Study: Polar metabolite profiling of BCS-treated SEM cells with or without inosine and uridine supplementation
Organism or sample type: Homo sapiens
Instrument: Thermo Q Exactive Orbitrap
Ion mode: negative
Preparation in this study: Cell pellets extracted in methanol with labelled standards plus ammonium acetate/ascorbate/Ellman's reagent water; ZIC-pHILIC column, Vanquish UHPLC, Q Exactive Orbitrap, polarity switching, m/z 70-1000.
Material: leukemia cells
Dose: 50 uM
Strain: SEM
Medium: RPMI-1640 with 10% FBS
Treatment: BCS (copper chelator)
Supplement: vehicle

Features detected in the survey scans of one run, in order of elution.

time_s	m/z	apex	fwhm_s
472	305.032	1.2e5	10
473	419.064	3.9e5	15
473	663.106	3.2e5	9
473	224.763	1.8e5	9
473	136.042	1.8e5	15
473	362.053	1.1e5	10
475	540.053	1.0e6	13
475	151.005	7.2e5	10
475	80.965	7.1e5	12
475	417.048	2.8e5	10
475	166.055	2.6e5	10
475	110.026	2.0e5	15
475	167.000	2.0e5	9
475	178.816	1.4e5	10
475	395.083	1.3e5	10
475	513.090	1.2e5	6
475	86.025	1.1e5	15
476	460.078	2.5e5	14
476	467.085	1.7e5	14
476	453.088	1.4e5	13
476	503.054	1.4e5	7
476	405.048	1.4e5	6
476	378.073	1.3e5	12
476	112.005	1.3e5	8
476	316.035	1.2e5	7
476	144.032	9.7e4	5
477	662.103	1.1e6	13
477	445.043	5.6e5	7
477	389.053	2.2e5	13
477	327.033	1.3e5	7
477	108.013	1.2e5	9
477	81.046	1.1e5	9
477	167.990	1.1e5	13
478	346.046	5.9e5	10
478	251.077	3.9e5	10
478	110.992	2.9e5	7
478	361.022	2.6e5	9
478	123.010	2.1e5	17
478	275.013	2.1e5	24
478	463.053	1.7e5	7
478	95.980	1.7e5	9
478	285.025	1.3e5	9
478	96.977	1.2e5	7
478	153.032	1.2e5	13
478	106.997	9.3e4	9
479	335.062	1.0e6	14
479	408.059	8.8e5	21
479	80.965	8.6e5	11
479	127.053	8.5e5	9
479	165.021	5.8e5	8
479	232.984	5.2e5	21
479	390.048	5.1e5	7
479	479.085	4.5e5	15
479	428.052	3.8e5	5
479	197.008	3.3e5	3
479	234.981	2.6e5	8
479	411.078	2.4e5	14
480	71.013	1.3e6	10
480	429.048	1.2e6	8
480	201.022	1.0e6	28
480	449.074	8.3e5	13
480	203.021	7.4e5	8
480	386.065	7.0e5	9
480	365.036	6.8e5	10
480	277.943	5.5e5	3
480	523.073	4.6e5	6
480	619.098	4.1e5	7
480	433.043	3.5e5	7
480	839.141	2.6e5	6
481	218.067	5.4e5	8
481	138.987	4.7e5	22
483	363.057	1.4e6	11
483	607.938	1.4e6	9
483	392.051	7.4e5	8
484	189.005	1.3e6	9
484	838.138	9.0e5	10
484	302.035	6.6e5	6
486	73.029	1.1e6	32
487	350.049	6.6e5	7
488	117.009	1.1e6	25
489	210.983	1.4e6	13
489	72.993	6.2e5	34
492	515.231	1.1e6	11
493	212.999	1.2e6	14
493	311.168	9.9e5	11
493	437.020	9.6e5	20
494	176.137	1.2e6	6
495	487.200	1.2e6	22
495	234.992	9.5e5	7
495	255.233	6.8e5	14
495	82.006	6.2e5	16
496	174.734	1.0e6	15
497	389.013	1.3e6	30
499	395.064	1.1e6	52
500	501.215	1.2e6	31
502	115.001	8.1e5	25
503	334.076	9.8e5	13
504	358.091	9.0e5	16
508	145.063	6.7e5	15
509	139.005	5.0e5	20
510	392.064	1.0e6	19
510	369.056	7.5e5	41
510	219.052	6.9e5	8
510	102.056	5.8e5	9
511	307.988	4.7e5	22
512	247.046	1.3e6	19
512	409.099	1.1e6	22
512	390.081	1.1e6	11
512	214.049	1.1e6	10
512	110.026	7.3e5	116
512	291.036	5.2e5	7
514	147.050	1.4e6	14
514	185.987	8.4e5	15
514	391.088	7.1e5	13
515	407.063	8.9e5	11
515	249.025	6.1e5	13
515	141.021	3.6e5	18
516	573.030	1.2e6	11
516	489.069	1.1e6	23
516	244.059	8.4e5	23
516	287.041	6.2e5	11
516	130.016	5.5e5	24
516	339.200	4.3e5	6
517	396.998	8.1e5	13
517	487.200	6.7e5	17
517	365.036	4.0e5	7
517	515.231	3.9e5	7
517	374.053	3.7e5	15
517	187.026	3.5e5	10
517	364.991	3.2e5	7
518	182.059	9.9e5	29
518	201.022	9.5e5	33
518	311.168	6.7e5	77
518	259.045	3.2e5	7
518	129.040	3.1e5	17
518	322.050	2.9e5	7
518	147.028	2.9e5	6
519	251.024	8.1e5	10
519	104.036	5.3e5	13
519	283.264	5.2e5	94
519	279.072	3.4e5	17
519	132.869	3.4e5	20
519	226.997	3.0e5	10
519	349.058	2.7e5	23
520	88.004	3.5e5	13
520	176.091	2.3e5	11
522	124.000	1.0e6	48
522	138.987	5.2e5	28
522	214.986	3.7e5	30
522	108.005	2.6e5	21
522	431.077	2.2e5	9
522	136.005	1.9e5	47
523	155.994	1.2e6	17
523	261.073	1.1e6	14
523	317.032	3.3e5	9
523	490.072	1.9e5	17
524	132.032	7.7e5	17
524	78.959	5.8e5	14
524	229.036	2.3e5	21
524	256.236	2.0e5	45
524	530.104	1.9e5	6
525	675.072	8.9e5	9
525	137.042	8.0e5	16
525	319.048	4.0e5	31
526	369.021	3.7e5	17
526	426.938	2.7e5	25
526	297.153	2.3e5	59
526	151.995	1.9e5	25
527	343.020	9.6e5	9
527	363.056	7.7e5	14
527	197.007	7.6e5	25
527	566.979	6.5e5	16
527	355.024	5.1e5	16
527	320.062	3.7e5	24
527	215.978	2.5e5	23
527	393.036	2.4e5	13
527	260.993	1.9e5	28
528	453.088	6.3e5	23
528	697.052	1.7e5	9
530	279.061	1.8e5	16
531	335.062	5.5e5	16
531	389.034	4.5e5	17
531	550.117	2.7e5	15
531	473.185	2.0e5	6
531	373.022	1.2e5	10
532	461.074	1.4e6	32
532	83.014	7.9e5	9
532	325.184	7.9e5	61
532	477.069	6.0e5	16
532	460.078	4.2e5	25
532	205.036	3.4e5	12
532	291.083	3.1e5	20
532	157.125	2.4e5	46
532	395.083	2.3e5	23
532	493.064	2.0e5	29
532	102.020	1.7e5	23
532	379.088	1.1e5	7
533	278.998	5.2e5	25
533	505.064	5.1e5	45
533	423.078	3.3e5	21
533	295.885	3.2e5	23
533	297.883	3.2e5	20
533	167.990	3.0e5	30
533	389.053	2.6e5	22
533	273.006	1.8e5	22
533	525.089	1.6e5	13
533	334.046	1.5e5	20
533	336.327	1.4e5	10
533	202.037	1.4e5	9
533	297.083	1.3e5	12
534	159.031	2.5e5	24
534	453.015	2.4e5	15
534	175.055	2.2e5	6
534	201.041	1.8e5	14
534	410.102	1.2e5	16
534	313.037	1.1e5	9
535	175.040	7.2e5	9
535	72.993	2.4e5	5
535	425.085	2.3e5	21
535	329.051	1.9e5	12
535	265.020	1.4e5	16
535	300.039	1.3e5	12
537	495.079	1.3e6	13
537	88.988	5.3e5	29
537	494.083	3.6e5	9
537	219.052	3.1e5	20
537	405.048	2.3e5	17
537	390.998	2.1e5	24
537	173.924	2.1e5	6
537	116.984	2.1e5	21
537	396.068	1.6e5	12
537	278.002	1.5e5	15
537	109.042	1.2e5	17
538	83.014	8.4e5	6
538	396.970	4.4e5	10
538	409.008	2.4e5	30
538	137.026	2.2e5	22
538	199.026	2.1e5	15
538	276.987	2.0e5	37
538	123.903	1.8e5	20
538	221.031	1.5e5	10
538	95.014	8.8e4	14
539	267.072	1.0e6	18
539	154.016	9.1e5	86
539	311.062	3.7e5	17
539	126.021	2.4e5	79
539	346.056	2.0e5	30
539	147.024	1.7e5	13
540	80.965	9.8e5	385
540	249.062	7.7e5	17
540	323.029	2.2e5	15
540	309.046	1.4e5	18
540	139.995	1.2e5	21
541	331.048	1.1e6	10
541	529.084	3.5e5	16
541	377.053	2.9e5	10
541	189.041	2.8e5	22
541	200.998	2.1e5	27
541	407.044	2.0e5	18
541	383.064	2.0e5	25
541	322.980	1.7e5	6
541	333.027	1.1e5	6
541	139.024	8.2e4	7
542	302.533	8.9e5	13
542	207.052	2.5e5	44
542	191.057	1.7e5	9
542	175.007	1.7e5	9
542	276.044	1.6e5	22
542	149.047	1.6e5	23
542	112.005	1.4e5	33
542	227.202	1.2e5	8
542	804.092	9.4e4	6
543	164.058	9.1e5	21
543	339.959	2.9e5	15
543	471.025	2.8e5	24
543	327.034	2.3e5	23
543	303.053	2.1e5	10
545	363.037	1.5e6	32
545	265.056	1.1e6	17
545	174.964	8.3e5	6
545	346.046	5.2e5	18
545	380.052	5.1e5	14
545	335.043	4.9e5	35
545	364.057	4.7e5	14
545	511.074	3.3e5	17
545	350.975	3.1e5	7
545	345.023	3.1e5	13
545	567.065	3.0e5	7
545	122.992	3.0e5	7
545	258.038	2.5e5	13
545	330.052	2.4e5	14
545	172.959	2.1e5	13
545	513.090	2.1e5	14
545	294.050	2.0e5	13
545	178.993	1.7e5	34
545	173.027	1.5e5	15
545	143.109	1.4e5	20
545	129.058	1.1e5	10
545	283.067	1.1e5	10
545	568.130	9.8e4	6
545	379.088	8.2e4	8
546	275.041	8.4e5	38
546	353.053	2.7e5	22
546	557.081	2.1e5	47
546	382.965	2.1e5	43
546	426.069	1.9e5	14
546	100.986	1.6e5	22
546	156.003	1.3e5	36
547	73.029	6.2e5	13
547	147.024	3.5e5	28
547	218.031	2.3e5	37
548	361.018	6.2e5	14
548	613.142	3.7e5	14
548	168.992	3.5e5	14
548	129.014	2.1e5	31
548	248.973	1.3e5	10
548	321.064	1.1e5	7
549	405.068	1.2e5	9
549	145.052	1.1e5	13
550	227.961	3.3e5	18
550	166.016	3.0e5	115
550	190.951	2.6e5	12
550	601.035	2.5e5	22
550	253.050	2.1e5	14
550	381.013	1.4e5	12
552	191.011	7.9e5	18
552	175.089	3.4e5	21
552	461.024	2.9e5	15
552	147.080	2.8e5	24
552	541.085	2.5e5	37
552	359.062	2.0e5	23
552	444.016	1.6e5	24
552	81.046	1.4e5	28
552	293.013	1.2e5	13
552	301.018	1.0e5	7
552	106.766	7.9e4	8
553	147.025	5.9e5	23
553	291.083	5.1e5	20
553	183.972	3.6e5	21
553	559.097	3.4e5	18
553	129.015	3.0e5	9
553	174.963	2.6e5	20
553	129.031	1.4e5	15
553	114.057	1.3e5	8
553	142.016	1.3e5	37
553	209.111	1.1e5	6
554	586.992	5.2e5	14
554	147.078	3.7e5	10
554	191.090	3.3e5	10
554	129.060	2.9e5	8
554	146.983	2.6e5	18
554	209.022	2.5e5	13
554	755.079	2.5e5	13
554	72.993	2.3e5	22
554	113.006	1.3e5	25
554	231.015	1.0e5	15
554	111.021	8.7e4	10
555	423.058	4.3e5	21
555	583.025	2.1e5	24
555	505.031	1.8e5	23
555	605.002	1.6e5	25
555	84.017	1.6e5	20
555	235.027	1.5e5	18
555	397.043	1.5e5	35
555	655.060	1.4e5	7
555	406.043	1.3e5	23
555	175.040	1.3e5	7
555	169.009	1.1e5	7
555	250.986	9.8e4	10
556	217.016	1.0e6	22
556	73.029	6.1e5	18
556	343.028	5.2e5	18
556	502.980	5.2e5	12
556	231.051	5.0e5	12
556	405.029	4.7e5	21
556	361.039	4.1e5	17
556	216.020	2.7e5	20
556	479.085	2.5e5	47
556	619.083	2.0e5	17
556	299.038	1.9e5	24
557	425.003	1.4e6	18
557	443.014	1.3e6	16
557	131.000	1.1e6	22
557	423.039	1.0e6	18
557	152.982	8.9e5	30
557	599.020	6.3e5	15
557	520.990	4.1e5	16
557	213.002	2.7e5	31
557	539.001	2.4e5	17
557	247.031	2.0e5	21
557	487.020	1.9e5	24
557	128.000	1.7e5	42
557	637.049	1.4e5	16
557	653.053	1.2e5	6
558	441.050	8.6e5	17
558	191.012	7.3e5	16
558	617.032	6.7e5	15
558	147.026	6.5e5	14
558	129.017	4.0e5	9
558	147.039	2.9e5	20
